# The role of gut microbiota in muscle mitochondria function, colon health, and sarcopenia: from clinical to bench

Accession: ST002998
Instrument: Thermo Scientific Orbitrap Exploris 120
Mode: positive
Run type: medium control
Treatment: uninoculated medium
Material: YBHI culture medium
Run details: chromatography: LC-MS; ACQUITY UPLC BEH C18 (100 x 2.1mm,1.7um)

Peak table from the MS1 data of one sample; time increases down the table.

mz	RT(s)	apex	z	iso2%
84.1	44	2.0e6	-	-
85.1	44	3.5e5	-	-
347.1	44	2.4e6	1	-
192.1	44	1.6e6	-	-
621.3	44	8.4e5	1	-
346.1	44	7.6e5	-	-
236.1	44	7.3e5	-	-
129.1	44	5.1e5	-	-
698.3	44	3.5e5	-	-
300.2	44	2.3e5	-	-
186.1	45	2.3e6	-	-
146.1	45	1.2e6	-	-
188.1	45	1.2e6	-	-
204.1	45	7.6e5	-	-
124.1	45	3.6e5	-	-
221.1	45	3.0e5	-	-
97.1	46	3.1e6	-	-
317.2	46	6.8e5	-	-
168.1	48	3.3e6	-	-
217.1	48	1.5e6	-	-
121.1	48	9.2e5	-	-
223.1	48	8.7e5	-	-
116.1	48	6.6e5	-	-
414.2	48	4.7e5	-	-
336.1	48	4.5e5	-	-
410.2	48	4.3e5	-	-
159.1	48	3.6e5	-	-
376.2	48	3.2e5	-	-
430.2	48	2.7e6	1	7
356.3	48	2.1e6	1	-
392.3	48	1.9e6	1	-
182.1	48	1.8e6	-	-
279.1	48	1.3e6	-	-
291.2	48	1.3e6	1	-
452.2	48	1.1e6	1	-
511.3	48	9.2e5	-	-
419.2	48	7.1e5	1	-
378.2	48	6.2e5	-	-
157.1	48	6.1e5	-	-
468.2	48	5.0e5	-	-
333.1	48	4.5e5	-	-
320.2	48	4.0e5	-	-
255.1	48	3.6e5	-	-
374.2	48	3.4e5	-	-
377.2	48	3.1e5	-	-
406.1	48	2.8e5	-	-
162.1	48	2.6e5	-	-
326.2	48	2.4e5	-	-
371.2	48	2.3e5	-	-
99.1	49	3.3e6	-	-
81.0	49	2.7e6	-	-
142.1	49	6.9e5	-	-
338.2	49	5.1e5	-	-
222.1	49	5.1e5	-	-
293.1	49	4.5e5	-	-
258.1	49	4.1e5	-	-
319.1	49	3.8e5	-	-
253.1	49	3.2e5	-	-
453.2	49	2.9e5	-	-
239.1	49	2.6e5	-	-
112.1	49	2.6e5	-	-
441.1	49	2.5e5	-	-
239.0	49	2.3e5	-	-
323.1	50	2.5e6	-	-
207.2	50	2.2e6	-	-
284.1	50	1.3e6	-	-
113.1	50	1.1e6	-	-
240.1	50	8.9e5	-	-
220.1	50	7.2e5	-	-
339.1	50	7.2e5	-	-
190.1	50	4.4e5	-	-
412.2	50	2.8e5	-	-
110.1	50	2.6e5	-	-
140.1	50	3.3e6	-	-
150.1	50	2.5e6	-	-
365.2	50	3.8e5	-	-
127.1	50	2.2e5	-	-
193.2	51	1.7e6	-	-
203.0	52	2.8e5	-	-
576.3	52	2.7e5	-	-
139.1	52	2.7e5	-	-
295.1	52	2.0e6	-	-
241.2	52	1.3e6	-	-
163.1	52	1.1e6	-	-
475.3	53	2.8e5	-	-
487.2	53	2.6e5	-	-
231.1	54	3.2e6	-	-
314.1	54	3.2e6	1	-
573.2	54	3.1e6	1	-
355.2	54	9.8e5	-	-
321.2	54	8.4e5	-	-
542.2	54	5.2e5	-	-
691.2	54	4.6e5	-	-
557.2	54	3.7e5	-	-
119.0	54	3.2e5	-	-
329.2	54	3.1e5	-	-
115.1	54	2.3e5	-	-
267.1	54	2.9e6	-	-
183.1	54	1.7e6	-	-
318.2	54	7.2e5	-	-
136.0	54	7.2e5	-	-
72.0	54	7.2e5	-	-
234.1	54	5.5e5	-	-
125.1	54	5.0e5	-	-
588.3	54	4.6e5	-	-
337.2	54	4.4e5	-	-
340.1	54	3.3e5	-	-
100.0	55	8.1e5	-	-
384.2	56	3.8e5	-	-
479.2	56	1.5e6	-	-
120.1	56	1.2e6	-	-
149.1	56	6.3e5	-	-
103.1	56	3.2e5	-	-
127.0	58	2.8e6	-	-
227.2	59	3.6e6	-	-
151.1	59	2.9e6	-	-
417.1	59	1.3e6	-	-
128.1	59	1.2e6	-	-
359.2	59	9.4e5	-	-
175.1	60	2.5e6	-	-
311.1	60	3.2e6	-	-
485.3	60	1.2e6	-	-
110.1	62	2.9e6	-	-
491.2	62	2.1e6	-	-
82.1	62	2.1e6	-	-
269.1	62	2.0e6	-	-
70.1	62	1.8e6	-	-
507.2	62	9.3e5	-	-
81.1	62	8.3e5	-	-
626.4	64	5.3e5	-	-
171.1	65	1.0e6	-	-
763.4	65	5.2e5	-	-
247.1	66	3.2e6	-	-
205.2	66	1.5e6	-	-
266.2	66	1.4e6	-	-
618.3	66	1.2e6	-	-
307.1	66	8.9e5	-	-
612.3	66	4.3e5	-	-
152.1	66	1.0e6	-	-
430.2	66	5.3e5	-	-
342.2	66	4.7e5	-	-
592.4	66	2.9e5	-	-
218.1	67	2.6e6	-	-
229.1	67	1.5e6	-	-
171.1	67	1.1e6	-	-
211.1	67	4.6e5	-	-
120.1	67	2.8e5	-	-
119.1	68	8.3e5	-	-
125.1	68	7.2e5	-	-
153.1	68	4.5e5	-	-
260.1	68	2.6e5	-	-
234.1	69	3.6e6	-	-
314.2	69	2.1e6	-	-
337.1	69	1.1e6	-	-
209.1	69	9.8e5	-	-
154.1	69	9.4e5	-	-
406.2	69	7.4e5	-	-
511.3	69	7.2e5	1	-
353.1	69	3.9e5	-	-
385.2	69	2.9e5	-	-
178.1	69	2.4e5	-	-
149.1	69	2.3e5	-	-
422.2	69	2.3e5	-	-
150.1	70	3.5e6	1	-
206.0	70	1.2e6	-	-
334.1	70	7.3e5	-	-
529.3	70	5.8e5	-	-
90.1	70	4.9e5	-	-
298.1	70	4.8e5	-	-
410.2	70	4.6e5	-	-
496.2	70	4.5e5	-	-
549.3	70	4.2e5	-	-
434.2	70	4.2e5	-	-
325.2	70	3.3e5	-	-
299.2	70	3.1e5	-	-
419.2	70	3.1e5	-	-
356.1	70	2.4e5	-	-
384.2	71	1.2e6	-	-
222.0	71	5.8e5	-	-
104.1	71	5.8e5	-	-
204.1	71	5.1e5	-	-
187.1	71	4.0e5	-	-
115.1	71	2.7e5	-	-
139.1	71	2.4e5	-	-
267.1	72	1.9e6	1	-
418.2	72	1.1e6	-	-
118.1	72	7.5e5	-	-
108.1	72	6.9e5	-	-
86.1	72	6.5e5	-	-
305.2	72	4.2e5	-	-
97.0	72	4.2e5	-	-
161.1	72	4.2e5	-	-
72.1	72	3.8e5	-	-
450.1	72	3.2e5	1	-
396.2	72	3.1e5	-	-
188.1	72	2.5e5	-	-
290.2	72	2.4e5	-	-
99.1	72	4.2e5	-	-
255.1	72	3.8e5	-	-
376.2	73	1.6e6	-	-
